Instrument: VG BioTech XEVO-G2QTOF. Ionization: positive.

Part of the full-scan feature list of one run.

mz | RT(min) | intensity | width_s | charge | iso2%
327.110 | 2.50 | 5.1e2 | 2 | - | -
179.036 | 2.50 | 4.0e2 | 1 | - | -
710.199 | 2.50 | 6.1e2 | 3 | - | -
370.088 | 2.50 | 3.7e2 | 1 | 1 | -
393.060 | 2.50 | 3.7e2 | 1 | - | -
193.069 | 2.50 | 3.6e2 | 1 | - | -
341.069 | 2.50 | 5.2e2 | 2 | - | -
396.129 | 2.50 | 3.8e2 | 4 | - | -
181.051 | 2.50 | 3.4e2 | 2 | - | -
382.053 | 2.50 | 2.9e2 | 0 | - | -
157.049 | 2.51 | 3.3e2 | 3 | - | -
235.144 | 2.51 | 4.8e2 | 2 | - | -
516.137 | 2.51 | 3.1e2 | 1 | - | -
518.141 | 2.51 | 6.2e2 | 1 | - | -
710.190 | 2.51 | 3.3e2 | 1 | 1 | -
353.086 | 2.52 | 3.5e2 | 1 | - | -
706.174 | 2.52 | 2.9e2 | 1 | - | -
339.153 | 2.52 | 4.0e2 | 1 | - | -
202.951 | 2.53 | 5.4e2 | 5 | - | -
141.958 | 2.53 | 4.2e2 | 2 | - | -
169.978 | 2.53 | 5.3e2 | 2 | - | -
111.020 | 2.53 | 4.6e2 | 3 | - | -
337.094 | 2.53 | 3.8e2 | 1 | - | -
691.177 | 2.53 | 5.0e2 | 1 | - | -
499.116 | 2.54 | 3.2e2 | 1 | - | -
171.992 | 2.54 | 3.5e2 | 1 | - | -
515.117 | 2.55 | 7.0e2 | 2 | - | -
128.950 | 2.55 | 5.1e2 | 4 | - | -
355.097 | 2.56 | 4.7e2 | 1 | - | -
105.070 | 2.56 | 3.2e2 | 3 | - | -
128.952 | 2.57 | 5.0e2 | 1 | - | -
517.133 | 2.57 | 7.1e2 | 1 | - | -
171.994 | 2.57 | 4.1e2 | 2 | - | -
691.182 | 2.57 | 4.1e2 | 1 | - | -
206.041 | 2.58 | 6.4e2 | 1 | - | -
709.189 | 2.58 | 3.0e2 | 1 | - | -
111.020 | 2.58 | 3.8e2 | 4 | - | -
335.111 | 2.58 | 5.7e2 | 1 | - | -
709.204 | 2.58 | 3.5e2 | 1 | - | -
518.141 | 2.59 | 3.6e2 | 1 | - | -
158.002 | 2.59 | 3.6e2 | 1 | - | -
691.193 | 2.60 | 4.5e2 | 3 | - | -
199.986 | 2.60 | 3.3e2 | 1 | - | -
517.141 | 2.60 | 6.2e2 | 1 | - | -
202.955 | 2.60 | 4.4e2 | 1 | - | -
186.957 | 2.60 | 5.6e2 | 6 | - | -
128.950 | 2.61 | 5.4e2 | 4 | - | -
182.985 | 2.61 | 3.9e2 | 3 | - | -
171.991 | 2.61 | 3.2e2 | 3 | - | -
141.958 | 2.64 | 3.9e2 | 4 | - | -
499.131 | 2.64 | 3.4e2 | 2 | - | -
193.069 | 2.64 | 5.6e2 | 1 | - | -
130.968 | 2.64 | 4.5e2 | 1 | - | -
217.543 | 2.64 | 3.2e2 | 2 | - | -
193.077 | 2.64 | 3.0e2 | 1 | - | -
182.982 | 2.65 | 3.0e2 | 1 | - | -
157.049 | 2.65 | 5.8e2 | 2 | - | -
193.071 | 2.65 | 5.7e2 | 2 | - | -
709.211 | 2.65 | 4.1e2 | 1 | - | -
377.086 | 2.65 | 4.2e2 | 2 | - | -
761.110 | 2.65 | 4.0e2 | 3 | - | -
450.045 | 2.65 | 3.5e2 | 1 | 1 | -
148.064 | 2.65 | 3.0e2 | 1 | - | -
354.087 | 2.65 | 4.9e2 | 1 | - | -
229.155 | 2.65 | 4.0e2 | 3 | - | -
499.122 | 2.65 | 3.3e2 | 3 | - | -
763.108 | 2.66 | 7.0e2 | 1 | - | -
409.022 | 2.66 | 4.3e2 | 2 | - | -
760.110 | 2.66 | 4.2e2 | 1 | - | -
147.066 | 2.66 | 3.2e2 | 1 | - | -
129.055 | 2.66 | 3.2e2 | 2 | - | -
229.152 | 2.66 | 3.3e2 | 1 | - | -
157.051 | 2.66 | 4.2e2 | 1 | - | -
1118.233 | 2.66 | 3.9e2 | 1 | - | -
450.048 | 2.66 | 3.5e2 | 1 | - | -
1116.217 | 2.67 | 6.4e2 | 1 | - | -
709.193 | 2.67 | 4.5e2 | 2 | - | -
335.079 | 2.67 | 3.6e2 | 1 | - | -
398.145 | 2.67 | 5.3e2 | 2 | - | -
1116.177 | 2.67 | 4.0e2 | 1 | - | -
139.040 | 2.67 | 3.6e2 | 1 | - | -
498.014 | 2.67 | 3.3e2 | 1 | - | -
728.167 | 2.67 | 4.2e2 | 1 | - | -
1114.188 | 2.68 | 5.1e2 | 2 | - | -
499.111 | 2.68 | 6.0e2 | 1 | - | -
728.174 | 2.68 | 5.8e2 | 2 | 2 | -
182.055 | 2.68 | 3.7e2 | 3 | - | -
248.125 | 2.68 | 3.3e2 | 1 | - | -
288.017 | 2.69 | 7.3e2 | 4 | - | -
762.125 | 2.69 | 5.6e2 | 1 | - | -
551.129 | 2.69 | 4.5e2 | 1 | 2 | -
135.046 | 2.69 | 5.6e2 | 2 | - | -
357.092 | 2.69 | 3.2e2 | 1 | - | -
448.185 | 2.69 | 3.1e2 | 1 | - | -
448.200 | 2.69 | 5.5e2 | 1 | - | -
497.108 | 2.69 | 7.6e2 | 1 | - | -
338.101 | 2.69 | 4.9e2 | 1 | - | -
747.147 | 2.69 | 3.8e2 | 1 | - | -
409.020 | 2.69 | 3.4e2 | 2 | - | -
689.186 | 2.69 | 3.0e2 | 1 | - | -
517.137 | 2.69 | 6.1e2 | 2 | - | -
1119.209 | 2.69 | 5.5e2 | 1 | - | -
1472.311 | 2.69 | 3.5e2 | 2 | - | -
1115.203 | 2.70 | 7.8e2 | 3 | - | -
1118.233 | 2.70 | 6.9e2 | 1 | 1 | -
135.043 | 2.70 | 5.4e2 | 2 | - | -
601.086 | 2.70 | 4.5e2 | 1 | - | -
1471.308 | 2.70 | 5.3e2 | 2 | - | -
689.178 | 2.70 | 3.0e2 | 3 | - | -
394.063 | 2.70 | 7.8e2 | 4 | - | -
709.207 | 2.70 | 4.3e2 | 3 | - | -
551.636 | 2.70 | 3.0e2 | 1 | - | -
182.051 | 2.71 | 3.9e2 | 1 | - | -
1472.335 | 2.71 | 3.1e2 | 1 | - | -
763.111 | 2.71 | 5.6e2 | 1 | - | -
707.185 | 2.71 | 5.5e2 | 4 | - | -
728.672 | 2.71 | 4.0e2 | 1 | - | -
517.137 | 2.71 | 6.2e2 | 1 | - | -
1470.320 | 2.71 | 3.5e2 | 1 | - | -
601.098 | 2.71 | 3.0e2 | 2 | - | -
400.152 | 2.71 | 4.3e2 | 1 | - | -
307.082 | 2.71 | 3.7e2 | 2 | - | -
692.205 | 2.71 | 3.7e2 | 0 | - | -
1115.173 | 2.71 | 3.2e2 | 1 | - | -
515.113 | 2.71 | 4.9e2 | 2 | - | -
139.041 | 2.71 | 3.1e2 | 1 | - | -
763.122 | 2.72 | 4.8e2 | 2 | - | -
1118.211 | 2.72 | 5.6e2 | 1 | - | -
288.016 | 2.72 | 5.5e2 | 1 | - | -
1114.183 | 2.72 | 3.8e2 | 1 | - | -
408.019 | 2.72 | 3.0e2 | 2 | - | -
130.051 | 2.72 | 3.4e2 | 1 | - | -
394.053 | 2.72 | 4.1e2 | 1 | - | -
1115.187 | 2.72 | 4.0e2 | 1 | - | -
498.005 | 2.72 | 3.4e2 | 4 | - | -
763.112 | 2.73 | 4.3e2 | 2 | - | -
110.020 | 2.73 | 4.3e2 | 2 | - | -
408.010 | 2.73 | 4.2e2 | 3 | - | -
747.171 | 2.73 | 3.2e2 | 1 | - | -
692.195 | 2.74 | 5.3e2 | 4 | - | -
515.124 | 2.74 | 5.1e2 | 1 | 1 | -
377.086 | 2.75 | 3.6e2 | 1 | - | -
374.078 | 2.75 | 3.3e2 | 1 | - | -
354.104 | 2.75 | 3.0e2 | 1 | - | -
335.079 | 2.75 | 3.7e2 | 1 | - | -
394.059 | 2.76 | 4.4e2 | 2 | - | -
408.017 | 2.76 | 3.5e2 | 1 | - | -
693.192 | 2.76 | 3.2e2 | 0 | - | -
169.974 | 2.76 | 3.0e2 | 1 | - | -
287.115 | 2.77 | 4.8e2 | 1 | - | -
202.953 | 2.77 | 4.6e2 | 1 | - | -
288.015 | 2.77 | 4.2e2 | 2 | - | -
154.989 | 2.77 | 3.2e2 | 1 | - | -
141.961 | 2.77 | 3.3e2 | 0 | - | -
307.162 | 2.77 | 3.1e2 | 1 | - | -
307.176 | 2.78 | 3.3e2 | 1 | - | -
169.979 | 2.78 | 3.5e2 | 4 | - | -
130.968 | 2.78 | 5.6e2 | 2 | - | -
182.985 | 2.79 | 4.6e2 | 1 | - | -
288.017 | 2.79 | 3.3e2 | 1 | - | -
179.037 | 2.79 | 2.9e2 | 3 | - | -
691.167 | 2.80 | 3.3e2 | 1 | - | -
162.055 | 2.80 | 5.1e2 | 2 | - | -
209.090 | 2.80 | 4.0e2 | 1 | - | -
111.019 | 2.80 | 3.8e2 | 3 | - | -
141.958 | 2.80 | 4.4e2 | 1 | - | -
393.044 | 2.80 | 2.9e2 | 1 | - | -
182.988 | 2.81 | 3.7e2 | 1 | - | -
146.060 | 2.81 | 4.4e2 | 2 | - | -
111.023 | 2.81 | 4.2e2 | 1 | - | -
354.098 | 2.81 | 3.7e2 | 1 | - | -
353.078 | 2.81 | 3.0e2 | 1 | - | -
281.101 | 2.82 | 2.9e2 | 2 | - | -
130.968 | 2.82 | 5.3e2 | 2 | - | -
202.949 | 2.82 | 4.1e2 | 1 | - | -
171.993 | 2.83 | 4.4e2 | 2 | - | -
182.985 | 2.83 | 3.6e2 | 3 | - | -
141.958 | 2.84 | 3.7e2 | 1 | - | -
169.977 | 2.84 | 5.0e2 | 4 | - | -
158.003 | 2.85 | 3.0e2 | 1 | - | -
231.172 | 2.85 | 4.8e2 | 1 | - | -
190.087 | 2.85 | 3.2e2 | 2 | - | -
186.956 | 2.85 | 4.8e2 | 3 | - | -
341.092 | 2.85 | 4.1e2 | 2 | - | -
128.950 | 2.85 | 5.8e2 | 7 | - | -
344.112 | 2.86 | 4.8e2 | 3 | - | -
182.982 | 2.86 | 3.1e2 | 1 | - | -
355.103 | 2.87 | 5.9e2 | 3 | - | -
465.108 | 2.87 | 4.2e2 | 1 | - | -
169.978 | 2.88 | 5.4e2 | 5 | - | -
171.992 | 2.88 | 3.1e2 | 2 | - | -
177.053 | 2.88 | 3.4e2 | 1 | - | -
320.156 | 2.89 | 5.8e2 | 2 | - | -
128.951 | 2.89 | 5.6e2 | 4 | - | -
465.099 | 2.89 | 3.7e2 | 1 | - | -
202.953 | 2.89 | 4.0e2 | 4 | - | -
186.954 | 2.89 | 3.6e2 | 2 | - | -
146.063 | 2.89 | 3.0e2 | 1 | - | -
182.985 | 2.90 | 4.9e2 | 1 | - | -
320.151 | 2.90 | 3.1e2 | 2 | - | -
691.197 | 2.91 | 5.4e2 | 1 | - | -
154.989 | 2.91 | 3.4e2 | 1 | - | -
146.060 | 2.91 | 3.2e2 | 2 | - | -
171.995 | 2.91 | 3.3e2 | 1 | - | -
709.201 | 2.91 | 6.2e2 | 1 | - | -
202.949 | 2.93 | 3.9e2 | 4 | - | -
515.126 | 2.93 | 3.7e2 | 1 | - | -
130.966 | 2.93 | 7.2e2 | 11 | - | -
709.211 | 2.93 | 3.7e2 | 2 | - | -
517.123 | 2.94 | 3.0e2 | 1 | - | -
707.184 | 2.94 | 2.9e2 | 2 | - | -
709.187 | 2.94 | 3.8e2 | 2 | - | -
355.102 | 2.95 | 4.9e2 | 3 | - | -
515.118 | 2.95 | 3.2e2 | 2 | - | -
182.985 | 2.95 | 4.3e2 | 1 | - | -
279.137 | 2.97 | 3.7e2 | 2 | - | -
627.164 | 2.98 | 3.0e2 | 1 | - | -
171.993 | 2.98 | 3.3e2 | 6 | - | -
186.954 | 2.99 | 4.0e2 | 1 | - | -
202.950 | 2.99 | 3.4e2 | 1 | - | -
128.951 | 3.00 | 5.1e2 | 1 | - | -
130.159 | 3.00 | 4.7e2 | 3 | 3 | -
186.956 | 3.00 | 4.4e2 | 2 | - | -
393.062 | 3.00 | 3.4e2 | 1 | - | -
169.977 | 3.01 | 5.7e2 | 4 | - | -
202.952 | 3.01 | 4.0e2 | 2 | - | -
199.989 | 3.01 | 3.2e2 | 1 | - | -
325.069 | 3.01 | 3.4e2 | 1 | - | -
182.985 | 3.01 | 5.1e2 | 3 | - | -
325.074 | 3.02 | 5.5e2 | 0 | - | -
611.152 | 3.02 | 4.5e2 | 1 | - | -
169.982 | 3.03 | 3.4e2 | 1 | - | -
810.122 | 3.03 | 3.0e2 | 1 | - | -
128.952 | 3.04 | 3.3e2 | 1 | - | -
795.181 | 3.04 | 6.6e2 | 0 | - | -
596.178 | 3.04 | 3.7e2 | 1 | - | -
613.176 | 3.04 | 3.6e2 | 1 | - | -
325.047 | 3.04 | 4.0e2 | 2 | - | -
169.974 | 3.04 | 3.3e2 | 1 | - | -
287.055 | 3.05 | 3.6e2 | 2 | - | -
612.176 | 3.05 | 6.4e2 | 2 | - | -
164.042 | 3.05 | 4.8e2 | 2 | - | -
795.166 | 3.06 | 4.6e2 | 2 | - | -
795.176 | 3.06 | 5.0e2 | 2 | - | -
919.279 | 3.07 | 7.6e2 | 3 | 1 | 23
919.264 | 3.07 | 6.1e2 | 1 | - | -
613.172 | 3.07 | 3.2e2 | 1 | - | -
612.173 | 3.07 | 3.6e2 | 1 | - | -
393.064 | 3.07 | 3.5e2 | 1 | - | -
148.046 | 3.09 | 4.4e2 | 1 | - | -
595.178 | 3.09 | 3.5e2 | 1 | - | -
175.150 | 3.09 | 4.8e2 | 3 | - | -
181.087 | 3.09 | 3.6e2 | 1 | - | -
356.110 | 3.09 | 3.5e2 | 1 | - | -
202.950 | 3.10 | 4.0e2 | 3 | - | -
110.020 | 3.11 | 5.4e2 | 1 | - | -
393.059 | 3.11 | 4.0e2 | 4 | - | -
169.977 | 3.11 | 4.4e2 | 6 | - | -
759.238 | 3.11 | 4.9e2 | 1 | - | -
171.994 | 3.11 | 3.0e2 | 2 | - | -
171.991 | 3.12 | 3.1e2 | 2 | - | -
164.042 | 3.13 | 7.2e2 | 4 | - | -
380.019 | 3.13 | 3.3e2 | 2 | - | -
795.184 | 3.15 | 5.4e2 | 2 | 1 | -
344.139 | 3.15 | 4.3e2 | 3 | - | -
344.132 | 3.15 | 4.9e2 | 3 | - | -
612.155 | 3.15 | 6.3e2 | 2 | - | -
920.287 | 3.15 | 3.2e2 | 2 | - | -
919.270 | 3.16 | 7.4e2 | 3 | 1 | -
760.207 | 3.16 | 3.9e2 | 1 | - | -
319.114 | 3.16 | 3.0e2 | 2 | - | -
450.104 | 3.16 | 3.0e2 | 2 | 1 | -
450.112 | 3.17 | 6.1e2 | 3 | - | -
186.958 | 3.17 | 4.4e2 | 1 | - | -
182.984 | 3.17 | 4.0e2 | 3 | - | -
158.002 | 3.18 | 2.9e2 | 5 | - | -
611.168 | 3.20 | 5.4e2 | 1 | - | -
141.958 | 3.21 | 3.8e2 | 1 | - | -
759.217 | 3.21 | 5.7e2 | 1 | - | -
182.983 | 3.21 | 3.7e2 | 1 | - | -
370.123 | 3.21 | 3.3e2 | 1 | - | -
355.098 | 3.21 | 5.5e2 | 0 | - | -
145.028 | 3.21 | 4.8e2 | 2 | - | -
202.952 | 3.21 | 3.0e2 | 1 | - | -
130.968 | 3.22 | 4.6e2 | 1 | - | -
408.078 | 3.22 | 3.0e2 | 1 | - | -
440.153 | 3.22 | 2.9e2 | 1 | - | -
368.112 | 3.22 | 5.8e2 | 1 | - | -
288.014 | 3.22 | 3.4e2 | 2 | - | -
463.056 | 3.23 | 3.2e2 | 1 | - | -
130.966 | 3.24 | 7.7e2 | 7 | - | -
186.955 | 3.24 | 4.6e2 | 3 | - | -
154.990 | 3.25 | 3.8e2 | 3 | - | -
355.101 | 3.25 | 3.3e2 | 1 | - | -
110.020 | 3.25 | 6.0e2 | 2 | - | -
111.019 | 3.25 | 5.9e2 | 2 | - | -
441.114 | 3.25 | 7.8e2 | 3 | - | -
757.224 | 3.26 | 7.0e2 | 1 | - | -
202.952 | 3.26 | 3.0e2 | 2 | - | -
410.178 | 3.26 | 3.4e2 | 2 | - | -
420.186 | 3.26 | 6.9e2 | 2 | - | -
186.958 | 3.26 | 4.0e2 | 2 | - | -
186.955 | 3.27 | 4.0e2 | 2 | - | -
279.140 | 3.27 | 3.3e2 | 1 | - | -
409.190 | 3.28 | 4.6e2 | 1 | - | -
757.236 | 3.28 | 3.1e2 | 2 | - | -
127.074 | 3.28 | 2.9e2 | 2 | - | -
420.177 | 3.28 | 3.5e2 | 1 | - | -
169.977 | 3.29 | 5.7e2 | 2 | - | -
182.079 | 3.29 | 3.0e2 | 1 | - | -
206.078 | 3.30 | 3.0e2 | 2 | - | -
111.021 | 3.30 | 3.5e2 | 1 | - | -
182.985 | 3.31 | 3.7e2 | 3 | - | -
182.082 | 3.32 | 3.4e2 | 2 | - | -
128.950 | 3.33 | 6.3e2 | 2 | - | -
207.065 | 3.33 | 7.4e2 | 2 | - | -
757.210 | 3.33 | 4.0e2 | 1 | - | -
139.037 | 3.33 | 3.4e2 | 1 | - | -
391.076 | 3.33 | 6.7e2 | 1 | - | -
375.069 | 3.33 | 5.4e2 | 1 | - | -
374.073 | 3.34 | 4.2e2 | 2 | - | -
391.079 | 3.34 | 7.2e2 | 1 | - | -
291.174 | 3.34 | 3.7e2 | 2 | - | -
186.958 | 3.34 | 4.4e2 | 2 | - | -
175.058 | 3.34 | 3.5e2 | 2 | - | -
157.050 | 3.35 | 4.8e2 | 1 | - | -
389.152 | 3.35 | 3.3e2 | 1 | - | -
129.055 | 3.35 | 3.6e2 | 1 | - | -
393.080 | 3.35 | 3.3e2 | 1 | - | -
186.955 | 3.35 | 4.9e2 | 2 | - | -
395.075 | 3.35 | 3.9e2 | 4 | - | -
175.061 | 3.35 | 3.0e2 | 0 | - | -
171.021 | 3.36 | 6.4e2 | 3 | - | -
375.071 | 3.36 | 3.5e2 | 1 | 1 | -
175.149 | 3.36 | 5.0e2 | 2 | - | -
391.085 | 3.36 | 4.7e2 | 1 | - | -
111.020 | 3.36 | 6.4e2 | 5 | - | -
157.047 | 3.36 | 3.3e2 | 1 | - | -
127.074 | 3.37 | 3.5e2 | 2 | - | -
182.985 | 3.38 | 3.5e2 | 2 | - | -
175.145 | 3.38 | 3.6e2 | 2 | - | -
355.106 | 3.38 | 3.1e2 | 2 | - | -
202.952 | 3.38 | 3.0e2 | 1 | - | -
173.134 | 3.39 | 3.1e2 | 2 | - | -
130.963 | 3.39 | 4.3e2 | 1 | - | -
173.130 | 3.39 | 3.8e2 | 3 | - | -
227.163 | 3.40 | 3.2e2 | 2 | - | -
167.144 | 3.40 | 3.0e2 | 3 | - | -
186.953 | 3.41 | 4.5e2 | 1 | - | -
427.177 | 3.41 | 3.6e2 | 1 | - | -
225.082 | 3.41 | 3.8e2 | 1 | - | -
202.949 | 3.41 | 2.9e2 | 1 | - | -
225.072 | 3.41 | 5.1e2 | 1 | - | -
225.077 | 3.42 | 6.5e2 | 2 | - | -
130.966 | 3.42 | 6.5e2 | 7 | - | -
191.142 | 3.42 | 3.5e2 | 2 | - | -
425.085 | 3.43 | 7.2e2 | 2 | - | -
240.159 | 3.43 | 3.6e2 | 2 | - | -
158.002 | 3.43 | 3.5e2 | 2 | - | -
169.980 | 3.44 | 4.5e2 | 1 | - | -
171.993 | 3.44 | 3.6e2 | 2 | - | -
425.095 | 3.44 | 2.9e2 | 1 | - | -
169.977 | 3.44 | 4.8e2 | 2 | - | -
227.163 | 3.44 | 3.2e2 | 1 | - | -
110.019 | 3.45 | 6.0e2 | 1 | - | -
177.054 | 3.45 | 6.3e2 | 1 | - | -
195.064 | 3.46 | 3.1e2 | 1 | - | -
182.985 | 3.46 | 3.0e2 | 2 | - | -
127.075 | 3.46 | 3.0e2 | 1 | - | -
149.096 | 3.47 | 3.7e2 | 2 | - | -
387.191 | 3.47 | 3.3e2 | 2 | - | -
330.191 | 3.47 | 4.2e2 | 3 | - | -
186.957 | 3.48 | 5.8e2 | 2 | - | -
208.142 | 3.48 | 4.6e2 | 2 | - | -
425.155 | 3.48 | 4.6e2 | 2 | - | -
189.127 | 3.48 | 3.6e2 | 2 | - | -
215.071 | 3.49 | 3.6e2 | 2 | - | -
186.954 | 3.50 | 4.3e2 | 1 | - | -
169.977 | 3.50 | 5.2e2 | 3 | - | -
137.095 | 3.50 | 3.8e2 | 2 | - | -
158.004 | 3.51 | 3.2e2 | 2 | - | -
169.975 | 3.52 | 4.9e2 | 1 | - | -
197.118 | 3.52 | 4.5e2 | 1 | - | -
237.186 | 3.53 | 5.7e2 | 1 | - | -
197.117 | 3.53 | 5.0e2 | 1 | - | -
112.019 | 3.54 | 3.3e2 | 1 | - | -
237.184 | 3.54 | 5.4e2 | 1 | - | -
163.039 | 3.55 | 5.2e2 | 4 | - | -
163.036 | 3.56 | 4.1e2 | 2 | - | -
186.957 | 3.57 | 4.4e2 | 3 | - | -
158.004 | 3.57 | 4.2e2 | 1 | - | -
186.955 | 3.58 | 4.8e2 | 2 | - | -
128.950 | 3.59 | 5.3e2 | 3 | - | -
182.987 | 3.59 | 3.0e2 | 2 | - | -
186.958 | 3.60 | 4.7e2 | 2 | - | -
182.984 | 3.62 | 4.0e2 | 1 | - | -
169.977 | 3.62 | 6.0e2 | 6 | - | -
517.130 | 3.63 | 3.3e2 | 1 | - | -
154.990 | 3.64 | 3.2e2 | 6 | - | -
141.090 | 3.64 | 7.6e2 | 3 | - | -
